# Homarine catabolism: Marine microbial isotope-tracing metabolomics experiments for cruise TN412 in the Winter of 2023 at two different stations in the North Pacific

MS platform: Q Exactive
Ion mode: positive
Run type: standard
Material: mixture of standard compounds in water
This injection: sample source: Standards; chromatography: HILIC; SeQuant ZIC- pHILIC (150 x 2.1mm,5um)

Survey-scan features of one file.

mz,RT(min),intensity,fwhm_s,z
400.244,6.01,1.0e5,159,-
256.166,6.01,7.3e4,43,-
284.295,6.03,9.7e4,155,-
357.099,6.03,2.9e4,24,-
423.084,6.04,7.4e4,22,-
315.158,6.04,5.8e4,13,-
374.054,6.04,5.1e4,16,-
97.089,6.04,5.0e4,29,-
93.045,6.04,3.9e4,5,-
171.138,6.04,3.7e4,26,-
65.027,6.04,3.7e4,11,-
72.045,6.04,3.2e4,46,-
105.074,6.06,7.8e4,49,-
340.348,6.06,5.0e4,24,-
112.051,6.06,4.7e4,4,-
474.201,6.06,4.0e4,34,-
227.971,6.06,2.8e4,11,-
379.022,6.07,9.7e4,17,-
140.107,6.07,5.6e4,34,-
142.123,6.07,2.9e4,5,-
354.051,6.09,2.4e5,44,-
114.119,6.09,1.8e5,199,-
292.014,6.09,1.4e5,157,-
161.096,6.09,8.1e4,102,-
338.056,6.09,6.0e4,36,-
379.009,6.09,5.5e4,19,-
231.029,6.09,5.2e4,13,-
100.040,6.09,4.5e4,21,-
272.055,6.09,3.9e4,8,-
62.983,6.09,3.8e4,10,-
329.280,6.09,3.4e4,47,-
112.201,6.09,3.1e4,14,-
384.072,6.10,1.8e5,39,-
343.296,6.10,5.7e4,26,-
423.183,6.10,4.1e4,30,-
244.112,6.10,3.3e4,6,-
159.030,6.10,3.2e4,53,-
66.035,6.10,2.7e4,12,-
211.997,6.12,2.7e5,26,-
401.004,6.12,9.8e4,20,-
399.109,6.12,5.4e4,15,-
357.040,6.12,4.9e4,16,-
158.081,6.12,3.8e4,29,-
229.995,6.12,3.4e4,9,-
300.192,6.12,2.6e4,17,-
100.025,6.13,4.0e4,20,-
257.152,6.13,3.9e4,25,-
153.139,6.13,3.9e4,15,-
285.201,6.13,3.9e4,19,-
170.027,6.13,2.7e4,17,-
190.015,6.15,2.6e5,21,-
88.113,6.15,5.6e4,19,-
479.192,6.15,4.8e4,16,-
132.102,6.15,4.4e4,7,-
108.045,6.15,3.5e4,6,-
193.134,6.16,8.9e4,63,-
401.103,6.16,6.7e4,20,-
117.103,6.16,4.4e4,15,-
158.154,6.16,3.4e4,8,-
154.086,6.16,3.3e4,9,-
151.098,6.18,1.4e5,9,-
143.082,6.18,1.1e5,20,-
152.082,6.18,9.1e4,5,-
123.067,6.18,6.2e4,9,-
115.087,6.18,5.2e4,7,-
112.421,6.18,5.1e4,14,-
96.056,6.18,4.4e4,10,-
185.059,6.19,5.8e4,14,-
112.051,6.19,4.8e4,7,-
106.066,6.19,3.8e4,6,-
112.175,6.21,6.0e4,15,-
313.143,6.21,5.4e4,33,-
241.004,6.21,5.2e4,48,-
234.185,6.21,5.0e4,29,-
79.042,6.21,3.4e4,9,-
109.040,6.24,1.7e5,6,-
228.123,6.24,4.2e4,43,-
144.066,6.25,2.0e5,39,-
199.170,6.27,5.0e4,7,-
82.538,6.33,7.2e4,15,-
213.094,6.33,5.9e4,42,-
279.159,6.33,4.5e4,26,-
62.982,6.33,3.9e4,4,-
89.072,6.35,2.7e5,6,-
113.071,6.35,2.6e5,5,-
232.120,6.35,2.6e5,4,-
109.076,6.35,2.5e5,5,-
166.098,6.35,2.5e5,4,-
125.038,6.35,2.4e5,4,-
87.056,6.35,2.1e5,7,-
111.056,6.35,2.0e5,4,-
114.067,6.35,2.0e5,6,-
127.087,6.35,1.9e5,5,-
119.061,6.35,1.4e5,4,-
195.088,6.35,1.1e5,5,-
217.107,6.35,9.4e4,7,-
138.141,6.35,9.0e4,17,-
136.112,6.35,7.8e4,24,-
180.160,6.35,7.3e4,56,-
383.218,6.35,6.6e4,58,-
